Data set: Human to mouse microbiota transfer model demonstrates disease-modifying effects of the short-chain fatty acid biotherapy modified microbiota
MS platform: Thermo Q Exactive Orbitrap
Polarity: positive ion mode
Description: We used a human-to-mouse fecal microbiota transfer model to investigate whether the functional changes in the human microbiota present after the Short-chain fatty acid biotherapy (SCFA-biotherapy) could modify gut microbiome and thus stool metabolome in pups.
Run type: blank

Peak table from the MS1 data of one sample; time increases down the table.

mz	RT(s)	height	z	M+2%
406.225	446	8.7e4	-	-
497.339	447	3.8e5	1	-
401.247	448	1.9e5	-	-
340.192	448	1.5e5	-	-
253.192	448	1.2e5	-	-
196.127	448	9.3e4	-	-
432.281	448	9.1e4	-	-
222.150	449	2.7e5	-	-
256.177	449	1.9e5	-	-
208.170	449	1.3e5	-	-
136.087	449	1.1e5	-	-
124.087	450	2.9e5	-	-
117.066	450	1.4e5	-	-
393.312	450	1.1e5	-	-
137.071	450	1.1e5	-	-
201.113	450	1.1e5	-	-
357.283	450	1.1e5	-	-
110.071	451	3.5e5	-	-
99.055	451	1.9e5	-	-
113.071	451	1.6e5	-	-
132.965	451	1.5e5	-	-
142.098	451	1.4e5	-	-
147.960	451	1.1e5	-	-
143.118	451	1.0e5	-	-
88.076	452	4.2e5	-	-
98.071	452	2.3e5	-	-
135.102	452	1.7e5	-	-
288.145	452	1.6e5	-	-
453.259	453	4.4e5	-	-
278.213	453	3.0e5	-	-
149.118	453	3.0e5	-	-
272.259	453	2.8e5	-	-
220.170	453	2.7e5	-	-
125.083	453	2.6e5	-	-
122.072	454	4.4e5	-	-
343.308	455	4.5e5	-	-
179.130	455	4.2e5	-	-
225.197	455	3.4e5	-	-
151.034	455	2.6e5	-	-
103.956	455	4.4e5	-	-
193.134	455	3.4e5	-	-
177.055	458	4.3e5	-	-
92.043	459	4.3e5	-	-
111.044	459	3.1e5	-	-
279.160	462	2.9e5	-	-
214.130	463	3.9e5	-	-
412.322	463	3.7e5	-	-
184.145	464	1.8e5	-	-
132.965	465	1.5e5	-	-
365.207	465	1.5e5	-	-
304.249	465	1.2e5	-	-
182.103	465	1.1e5	-	-
168.114	465	1.1e5	-	-
122.068	465	1.0e5	-	-
318.301	466	1.3e5	-	-
654.830	466	9.9e4	-	-
144.102	466	9.3e4	-	-
227.152	467	9.4e4	-	-
121.040	468	3.9e5	-	-
272.113	468	9.8e4	-	-
186.945	468	9.6e4	-	-
305.162	469	1.0e5	-	-
157.086	469	9.1e4	-	-
271.061	470	1.0e5	-	-
128.082	470	9.6e4	-	-
360.182	470	1.2e5	-	-
131.057	470	1.0e5	-	-
334.873	470	9.5e4	-	-
495.294	471	1.0e5	-	-
245.268	472	9.2e4	-	-
316.189	473	1.0e5	-	-
232.170	475	1.8e5	-	-
193.134	475	1.3e5	-	-
357.283	475	9.0e4	-	-
275.224	476	2.2e5	-	-
285.191	476	2.1e5	-	-
203.107	476	8.8e4	-	-
228.233	476	8.8e4	-	-
129.066	478	1.3e5	-	-
319.896	480	1.4e5	-	-
212.063	481	1.8e5	-	-
467.152	481	9.0e4	-	-
212.124	482	1.3e5	-	-
198.186	482	1.3e5	-	-
174.161	483	1.1e5	-	-
236.113	483	9.7e4	-	-
743.351	484	1.0e5	-	-
199.145	485	3.3e5	-	-
212.058	485	2.7e5	-	-
203.140	485	1.2e5	-	-
415.187	485	1.2e5	-	-
227.199	485	1.1e5	-	-
272.113	485	1.0e5	-	-
362.023	485	8.7e4	-	-
216.160	485	8.7e4	-	-
100.112	486	2.0e5	-	-
509.145	486	1.1e5	-	-
209.103	486	1.1e5	-	-
679.385	486	1.1e5	-	-
425.161	486	9.2e4	-	-
221.118	486	8.6e4	-	-
659.368	487	2.5e5	-	-
195.089	487	8.7e4	-	-
435.732	488	2.7e5	-	-
173.104	488	1.1e5	-	-
677.380	488	1.3e5	-	-
353.208	488	9.7e4	-	-
805.351	488	8.5e4	-	-
281.190	489	4.4e5	1	-
281.692	489	2.7e5	2	-
721.370	489	2.6e5	1	-
653.361	489	1.9e5	-	-
212.069	489	1.2e5	-	-
384.222	489	1.2e5	-	-
90.055	489	1.1e5	-	-
520.136	489	1.1e5	-	-
395.216	489	1.1e5	-	-
122.068	489	9.9e4	-	-
319.161	489	9.0e4	-	-
436.233	490	2.0e5	-	-
637.888	490	1.6e5	-	-
290.196	490	1.3e5	-	-
302.566	490	1.3e5	-	-
144.102	490	9.5e4	-	-
660.370	490	8.5e4	-	-
154.087	491	2.1e5	-	-
394.162	491	1.5e5	-	-
445.165	491	1.5e5	-	-
198.113	491	1.2e5	-	-
199.170	491	9.4e4	-	-
195.066	491	9.1e4	-	-
158.093	491	8.7e4	-	-
615.301	492	1.6e5	-	-
478.145	492	1.3e5	-	-
252.049	492	1.2e5	-	-
202.108	492	1.1e5	-	-
230.103	492	1.0e5	-	-
159.150	492	1.0e5	-	-
355.224	492	9.5e4	-	-
436.153	493	2.2e5	2	-
212.130	493	1.9e5	-	-
195.114	493	1.3e5	-	-
272.113	493	1.2e5	-	-
447.144	493	1.2e5	-	-
168.999	493	9.4e4	-	-
489.136	494	1.4e5	-	-
593.126	494	1.4e5	-	-
166.976	494	1.1e5	-	-
206.155	494	8.5e4	-	-
315.183	495	1.5e5	-	-
227.153	495	1.1e5	-	-
252.159	495	8.7e4	-	-
383.171	496	1.4e5	-	-
452.358	496	1.1e5	-	-
198.124	497	9.4e4	-	-
306.168	497	8.5e4	-	-
212.123	498	1.7e5	-	-
453.278	498	1.5e5	-	-
212.136	498	1.0e5	-	-
450.196	498	9.9e4	-	-
130.123	498	8.8e4	-	-
225.146	499	4.1e5	-	-
340.227	499	1.9e5	-	-
340.317	499	1.7e5	-	-
340.719	499	1.1e5	-	-
357.145	501	1.9e5	-	-
212.062	501	1.8e5	-	-
107.967	501	9.8e4	-	-
293.161	502	3.3e5	-	-
340.191	502	1.9e5	-	-
738.811	502	9.2e4	-	-
128.082	502	8.8e4	-	-
266.187	502	8.5e4	-	-
349.767	503	1.5e5	-	-
224.092	503	1.1e5	-	-
101.108	503	8.7e4	-	-
314.281	504	1.7e5	-	-
125.108	504	8.9e4	-	-
172.170	504	1.1e5	-	-
168.066	504	9.5e4	-	-
499.330	505	1.7e5	-	-
230.159	505	1.3e5	-	-
256.129	506	2.9e5	-	-
201.103	506	1.3e5	-	-
253.924	506	1.3e5	-	-
183.066	506	9.9e4	-	-
373.258	506	9.2e4	-	-
340.303	507	2.5e5	-	-
453.410	507	1.4e5	-	-
227.199	507	1.2e5	-	-
199.170	507	1.1e5	-	-
862.812	507	8.5e4	-	-
340.227	508	2.0e5	-	-
128.107	508	9.8e4	-	-
250.893	509	2.0e5	-	-
348.258	509	1.0e5	-	-
663.850	510	8.6e4	-	-
340.719	511	1.2e5	-	-
190.144	511	8.9e4	-	-
379.238	512	1.6e5	-	-
